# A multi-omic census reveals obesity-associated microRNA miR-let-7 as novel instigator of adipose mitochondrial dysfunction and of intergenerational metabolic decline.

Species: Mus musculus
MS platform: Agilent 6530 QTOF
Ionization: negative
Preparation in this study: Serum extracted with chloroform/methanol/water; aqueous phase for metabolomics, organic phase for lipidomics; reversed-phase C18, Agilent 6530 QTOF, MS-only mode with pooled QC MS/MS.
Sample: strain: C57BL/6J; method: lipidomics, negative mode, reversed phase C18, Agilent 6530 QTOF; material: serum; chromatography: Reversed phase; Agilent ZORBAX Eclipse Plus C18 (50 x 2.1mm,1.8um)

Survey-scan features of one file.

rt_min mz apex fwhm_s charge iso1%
4.78 483.140 2.1e3 7 - -
4.78 269.244 2.0e3 2 - -
4.78 621.002 1.8e3 8 - -
4.78 401.231 1.8e3 4 - -
4.78 539.372 1.7e3 6 - -
4.78 203.031 1.6e3 5 - -
4.78 210.040 1.6e3 7 - -
4.78 837.550 1.5e3 7 - -
4.78 769.545 1.4e3 8 - -
4.78 338.235 1.3e3 6 - -
4.78 267.147 1.2e3 4 - -
4.78 329.017 1.2e3 7 - -
4.78 844.550 1.2e3 3 - -
4.78 467.308 1.1e3 10 - -
4.79 155.003 3.0e3 10 - -
4.79 325.185 3.0e3 6 - -
4.79 374.994 2.7e3 14 - -
4.79 456.996 2.6e3 8 - -
4.79 359.188 2.5e3 8 - -
4.79 441.254 2.5e3 8 1 36
4.79 746.576 1.9e3 6 1 62
4.79 382.136 1.9e3 7 - -
4.79 169.016 1.5e3 9 - -
4.79 202.073 1.5e3 8 - -
4.79 292.031 1.5e3 5 - -
4.79 944.569 1.5e3 5 - -
4.79 737.529 1.4e3 6 - -
4.79 485.280 1.4e3 8 - -
4.79 403.188 1.3e3 8 - -
4.79 367.006 1.2e3 7 - -
4.79 533.379 1.2e3 6 - -
4.79 481.173 1.2e3 6 - -
4.79 200.055 1.2e3 4 - -
4.79 543.291 1.1e3 4 - -
4.80 421.164 3.2e3 4 - -
4.80 482.151 3.2e3 7 - -
4.80 276.994 3.1e3 12 - -
4.80 387.219 3.1e3 7 - -
4.80 373.204 2.7e3 7 - -
4.80 297.086 2.6e3 7 - -
4.80 627.018 2.4e3 10 - -
4.80 363.251 2.3e3 40 - -
4.80 875.559 2.1e3 15 - -
4.80 128.035 2.0e3 6 - -
4.80 176.057 2.0e3 6 - -
4.80 529.296 1.9e3 7 - -
4.80 339.201 1.9e3 4 - -
4.80 186.040 1.9e3 9 - -
4.80 365.264 1.9e3 12 - -
4.80 376.180 1.8e3 9 - -
4.80 817.560 1.8e3 17 1 60
4.80 425.258 1.6e3 7 - -
4.80 220.084 1.5e3 10 - -
4.80 447.212 1.5e3 5 - -
4.80 913.717 1.3e3 4 - -
4.80 292.025 1.3e3 5 - -
4.80 583.386 1.3e3 6 - -
4.80 173.082 1.2e3 6 - -
4.80 740.532 1.2e3 14 - -
4.80 363.143 1.2e3 8 - -
4.80 469.283 1.1e3 5 - -
4.80 335.036 3.2e3 8 - -
4.80 151.000 3.2e3 11 - -
4.80 538.998 2.9e3 8 - -
4.80 551.032 2.8e3 8 - -
4.80 135.031 2.7e3 8 - -
4.80 787.594 2.7e3 5 - -
4.80 300.011 2.6e3 11 - -
4.80 503.372 2.5e3 6 1 42
4.80 363.326 2.2e3 6 - -
4.80 139.008 2.2e3 8 - -
4.80 118.971 2.1e3 5 - -
4.80 365.034 2.0e3 6 - -
4.80 180.974 1.9e3 9 - -
4.80 342.121 1.6e3 9 - -
4.80 242.065 1.6e3 5 - -
4.80 417.038 1.5e3 8 - -
4.80 792.535 1.5e3 5 1 75
4.80 296.101 1.5e3 3 - -
4.80 359.001 1.4e3 19 - -
4.80 361.131 1.4e3 7 - -
4.80 545.414 1.3e3 4 - -
4.80 261.063 1.3e3 5 - -
4.80 1478.867 1.2e3 6 1 86
4.80 393.169 1.2e3 5 - -
4.80 441.008 1.1e3 2 - -
4.80 633.036 1.1e3 12 - -
4.80 529.460 1.1e3 7 - -
4.81 501.376 3.0e3 6 - -
4.81 225.007 2.5e3 19 - -
4.81 335.220 2.4e3 7 - -
4.81 347.151 2.3e3 6 - -
4.81 209.006 2.0e3 19 - -
4.81 198.025 1.9e3 4 - -
4.81 502.378 1.8e3 5 - -
4.81 101.935 1.8e3 8 - -
4.81 297.151 1.7e3 4 - -
4.81 403.122 1.7e3 4 - -
4.81 407.310 1.6e3 5 - -
4.81 269.133 1.5e3 4 - -
4.81 212.097 1.5e3 8 - -
4.81 391.182 1.3e3 7 - -
4.81 134.047 1.3e3 22 - -
4.81 221.074 1.2e3 9 - -
4.81 464.140 1.2e3 7 - -
4.81 173.043 1.1e3 5 - -
4.82 160.062 2.6e3 9 - -
4.82 381.232 2.1e3 8 - -
4.82 447.035 1.7e3 6 - -
4.82 146.982 1.7e3 5 - -
4.82 449.000 1.6e3 5 - -
4.82 156.028 1.6e3 6 - -
4.82 105.019 1.4e3 8 - -
4.82 187.025 1.4e3 2 - -
4.82 321.212 1.4e3 7 - -
4.82 115.031 1.3e3 5 - -
4.82 738.517 1.3e3 4 - -
4.82 354.204 1.3e3 5 - -
4.82 253.142 1.3e3 10 - -
4.82 891.578 1.2e3 15 - -
4.82 321.008 1.1e3 7 - -
4.82 490.283 1.1e3 26 - -
4.82 349.129 1.1e3 7 - -
4.83 884.565 1.9e3 7 - -
4.83 709.020 1.3e3 9 2 83
4.83 455.014 1.3e3 8 - -
4.83 1051.573 1.2e3 7 1 67
4.84 129.056 1.3e3 18 - -
4.84 417.327 1.3e3 28 - -
4.84 795.535 1.3e3 5 - -
4.84 589.371 1.2e3 8 - -
4.85 202.035 1.6e3 9 - -
4.85 797.543 1.4e3 7 - -
4.85 401.228 1.3e3 4 - -
4.85 321.002 1.3e3 9 - -
4.85 282.252 2.5e3 22 - -
4.85 227.202 2.3e3 39 - -
4.85 292.035 1.2e3 3 - -
4.86 1002.568 1.5e3 13 1 55
4.86 520.911 1.3e3 4 - -
4.86 579.418 1.2e3 4 - -
4.86 798.538 1.2e3 4 - -
4.87 198.030 1.1e3 5 - -
4.89 954.566 2.7e3 8 1 58
4.89 850.560 2.0e3 10 1 62
4.89 475.212 1.9e3 25 - -
4.89 466.315 1.7e3 2 - -
4.89 956.974 1.6e3 48 - -
4.89 1036.569 1.5e3 7 1 68
4.89 764.530 1.5e3 4 - -
4.89 353.210 1.5e3 13 - -
4.89 426.367 1.2e3 27 - -
4.90 827.566 1.9e3 9 - -
4.90 875.570 1.8e3 5 - -
4.90 948.557 1.3e3 4 - -
4.90 285.179 1.3e3 3 - -
4.91 1004.581 2.4e3 9 - -
4.91 351.327 2.0e3 6 - -
4.92 826.559 3.0e3 8 - -
4.92 766.530 1.7e3 16 - -
4.92 1086.580 1.3e3 9 1 64
4.93 761.556 2.6e3 2 - -
4.93 241.218 2.1e3 13 - -
4.93 780.560 1.8e3 8 1 53
4.93 998.566 1.1e3 7 - -
4.94 1005.584 1.6e3 8 - -
4.94 466.309 1.1e3 2 - -
4.94 775.581 1.1e3 8 - -
4.95 269.089 2.0e3 5 - -
4.95 744.562 2.0e3 7 1 48
4.95 217.162 1.1e3 5 - -
4.95 285.183 1.8e3 16 - -
4.95 895.568 1.7e3 7 - -
4.95 575.431 1.7e3 6 - -
4.95 762.564 1.1e3 3 - -
4.97 305.163 1.4e3 7 - -
4.97 1110.582 1.4e3 6 - -
4.97 994.580 1.2e3 8 1 69
4.98 352.214 2.3e3 26 - -
4.98 269.244 1.9e3 5 - -
5.00 1028.581 2.7e3 7 1 59
5.00 871.570 2.3e3 8 - -
5.00 971.580 1.5e3 8 1 62
5.00 1052.581 1.2e3 6 - -
5.00 423.141 1.2e3 7 - -
5.00 321.007 1.1e3 6 - -
5.02 269.247 2.1e3 14 - -
5.02 778.557 1.5e3 7 1 66
5.02 538.483 1.3e3 9 - -
5.03 197.050 2.0e3 43 - -
5.03 439.379 1.8e3 16 - -
5.03 421.160 1.7e3 5 - -
5.03 253.144 1.2e3 10 - -
5.03 195.991 1.1e3 3 - -
5.04 570.509 2.5e3 6 1 40
5.05 217.121 1.9e3 4 - -
5.05 401.141 1.7e3 4 - -
5.05 852.572 2.4e3 8 1 53
5.05 335.034 1.6e3 2 - -
5.05 101.021 1.3e3 5 - -
5.06 1062.586 2.7e3 3 1 50
5.06 253.033 2.0e3 11 - -
5.06 1138.568 1.5e3 4 1 60
5.06 287.994 1.3e3 4 - -
5.06 874.547 1.3e3 3 - -
5.07 269.090 2.0e3 8 - -
5.07 1056.568 2.0e3 5 1 56
5.07 761.586 1.7e3 6 - -
5.07 212.100 1.5e3 8 - -
5.08 688.492 2.7e3 7 - -
5.08 718.483 2.4e3 7 1 56
5.08 203.033 1.5e3 8 - -
5.08 466.314 1.2e3 12 - -
5.08 297.247 1.1e3 4 - -
5.09 694.482 1.9e3 6 1 52
5.09 221.008 1.3e3 13 - -
5.09 219.005 1.2e3 14 - -
5.09 568.493 1.2e3 7 1 56
5.09 155.002 2.9e3 25 - -
5.09 736.495 2.3e3 6 - -
5.09 202.036 1.2e3 3 - -
5.09 338.238 1.1e3 14 - -
5.10 760.492 2.8e3 6 1 49
5.10 1656.138 2.2e3 6 1 101
5.10 689.495 1.3e3 7 - -
5.10 579.415 1.2e3 12 - -
5.11 186.040 1.7e3 23 - -
5.11 319.232 1.3e3 14 - -
5.12 720.497 2.6e3 5 1 51
5.12 128.035 1.4e3 12 - -
5.12 752.527 1.3e3 8 1 58
5.12 779.551 1.1e3 7 - -
5.13 810.510 2.8e3 5 1 50
5.13 877.598 2.7e3 8 - -
5.13 832.573 1.1e3 8 - -
5.13 143.991 1.1e3 2 - -
5.14 135.031 1.8e3 15 - -
5.14 449.150 1.5e3 17 1 39
5.14 861.577 1.2e3 9 - -
5.14 830.573 1.1e3 8 - -
5.14 335.221 1.8e3 21 - -
5.14 1480.886 1.4e3 9 1 90
5.14 156.029 1.2e3 22 - -
5.14 821.563 1.2e3 3 - -
5.15 297.085 1.4e3 13 - -
5.15 104.035 1.2e3 18 - -
5.16 236.972 1.8e3 11 - -
5.16 878.595 1.5e3 7 1 46
5.17 966.000 1.1e3 12 - -
5.18 520.909 1.4e3 7 - -
5.18 656.882 1.1e3 22 - -
5.19 850.561 2.5e3 8 1 60
5.19 700.570 1.2e3 7 1 50
5.19 778.539 2.7e3 10 1 54
5.20 221.018 1.3e3 6 - -
5.21 998.565 2.0e3 9 1 63
5.21 219.009 1.1e3 15 - -
5.22 365.266 1.6e3 17 - -
5.22 309.186 1.2e3 5 - -
5.22 1022.565 1.2e3 10 - -
5.22 195.083 1.1e3 5 - -
5.22 750.510 1.1e3 6 1 57
5.23 421.329 2.7e3 9 - -
5.23 217.122 2.0e3 8 - -
5.25 1004.582 2.9e3 7 1 65
5.25 1028.581 1.5e3 8 1 61
5.26 511.351 1.6e3 38 - -
5.27 1625.150 1.5e3 13 - -
5.27 309.181 1.4e3 13 - -
5.27 566.448 1.3e3 5 - -
5.27 447.206 1.1e3 24 - -
5.29 594.508 1.5e3 8 1 49
5.29 239.097 3.0e3 9 - -
5.29 101.002 1.4e3 12 - -
5.29 203.027 1.1e3 3 - -
5.30 655.530 2.6e3 6 1 60
5.30 101.005 1.4e3 3 - -
5.31 896.572 1.9e3 19 - -
5.31 1000.579 1.7e3 13 1 77
5.31 448.347 1.6e3 6 - -
5.31 219.005 1.2e3 12 - -
5.31 1626.161 1.2e3 14 1 74
5.31 873.595 1.1e3 16 - -
5.32 746.528 1.4e3 6 - -
5.32 718.533 1.1e3 8 - -
5.33 287.994 1.6e3 2 - -
5.33 294.180 1.5e3 6 - -
5.34 269.091 1.9e3 8 - -
5.34 872.589 1.3e3 2 - -
5.34 744.501 1.1e3 5 - -
5.34 577.447 2.4e3 8 1 38
5.34 288.026 1.3e3 2 - -
5.35 766.527 2.1e3 3 - -
5.35 742.563 2.0e3 5 1 50
5.35 792.858 1.5e3 7 - -
5.35 897.575 1.3e3 16 - -
5.35 1650.163 1.2e3 9 1 81
5.35 297.085 1.2e3 23 - -
5.35 202.037 1.1e3 5 - -
5.36 974.593 1.3e3 6 - -
5.36 850.559 1.2e3 7 - -
5.36 847.536 1.1e3 5 - -
5.37 554.513 3.0e3 7 1 36
5.37 920.564 1.5e3 8 1 76
5.37 1024.581 1.4e3 8 - -
5.38 1030.597 2.4e3 8 1 61
5.38 769.556 1.6e3 19 - -
5.38 1468.886 1.5e3 7 - -
5.38 852.580 1.2e3 10 - -
5.38 668.507 1.1e3 6 - -
5.38 973.597 2.0e3 8 - -
5.38 927.564 1.6e3 4 - -
5.38 225.007 1.5e3 6 - -
5.38 353.212 1.4e3 7 - -
5.38 872.598 1.2e3 3 - -
5.38 721.500 1.2e3 8 - -
5.39 692.504 1.1e3 5 1 62
5.40 311.168 1.2e3 11 - -
5.40 422.130 1.1e3 13 - -
5.40 1082.586 1.1e3 11 - -
5.41 469.029 1.8e3 6 - -
5.41 566.454 1.5e3 8 - -
5.41 1469.891 1.4e3 6 - -
5.41 1001.583 1.1e3 11 - -
5.41 708.499 1.1e3 12 - -
5.42 113.073 1.7e3 25 - -
5.42 341.111 1.4e3 7 - -
5.42 353.207 1.3e3 6 - -
5.42 373.011 1.1e3 6 - -
5.43 269.247 1.8e3 23 - -
5.43 583.514 1.4e3 4 1 53
5.43 276.993 1.1e3 9 - -
5.43 101.002 1.7e3 9 - -
5.43 341.115 1.5e3 6 - -
5.43 1088.599 1.2e3 12 - -
5.43 335.034 1.1e3 7 - -
5.44 143.992 2.5e3 19 - -
5.44 912.594 1.9e3 7 - -
5.44 209.006 1.4e3 15 - -
5.45 734.512 3.2e3 9 1 51
5.45 291.008 2.3e3 13 - -
5.45 306.027 2.2e3 14 - -
5.45 269.092 1.8e3 5 - -
5.45 800.580 1.4e3 7 1 59
5.46 225.005 2.3e3 3 - -
5.46 253.032 1.6e3 17 - -
5.46 579.397 1.5e3 20 - -
5.46 466.310 1.4e3 53 - -
5.47 815.622 1.3e3 8 - -
5.47 833.596 1.1e3 9 - -
5.48 1602.163 1.1e3 7 1 103
5.48 770.518 2.3e3 6 1 51
5.49 876.559 1.2e3 7 - -
5.49 185.044 1.1e3 9 - -
5.50 221.010 1.3e3 5 - -
5.51 690.509 1.1e3 5 1 64
5.52 796.544 1.7e3 13 - -
5.52 212.101 1.5e3 23 - -
5.52 236.972 1.3e3 7 - -
5.52 916.591 1.3e3 21 - -
5.53 802.593 2.3e3 10 1 67
5.53 1660.166 1.8e3 9 1 91
5.53 805.983 1.3e3 5 - -
5.53 1524.099 1.1e3 5 1 96
5.54 795.554 1.9e3 11 - -
5.54 1581.174 1.5e3 6 1 37
5.54 765.818 1.4e3 5 - -
5.55 870.601 3.2e3 3 - -
5.55 269.088 1.4e3 3 - -
5.57 155.003 2.6e3 15 - -
5.57 776.526 1.2e3 4 1 47
5.58 876.550 1.3e3 5 1 62
5.58 210.039 1.2e3 16 - -
5.59 217.122 2.0e3 14 - -
5.59 475.211 1.6e3 77 - -
5.60 453.394 2.2e3 20 1 36
5.60 841.609 1.9e3 4 - -
5.60 203.030 1.7e3 16 - -
5.60 1059.587 1.2e3 14 - -
5.61 726.588 2.9e3 7 1 55
5.61 365.267 1.3e3 19 - -
5.61 575.432 1.2e3 6 1 45
5.62 856.604 2.6e3 15 - -
5.62 1140.585 1.5e3 7 1 76
5.62 579.400 1.4e3 11 - -
5.62 195.085 1.4e3 25 - -
5.62 435.345 1.2e3 11 - -
5.63 786.609 3.0e3 7 1 48
5.63 1058.585 2.0e3 14 - -
5.63 415.306 1.8e3 84 - -
5.63 792.569 1.3e3 9 - -
5.63 1146.603 1.3e3 7 1 55
5.63 1064.600 2.8e3 7 1 53
5.63 984.601 1.8e3 14 - -
5.63 728.535 1.6e3 7 1 59
5.64 857.609 1.6e3 11 - -
5.64 644.529 1.3e3 7 - -
5.64 203.033 1.1e3 2 - -
5.65 291.008 3.1e3 11 - -
5.65 283.034 2.0e3 9 - -
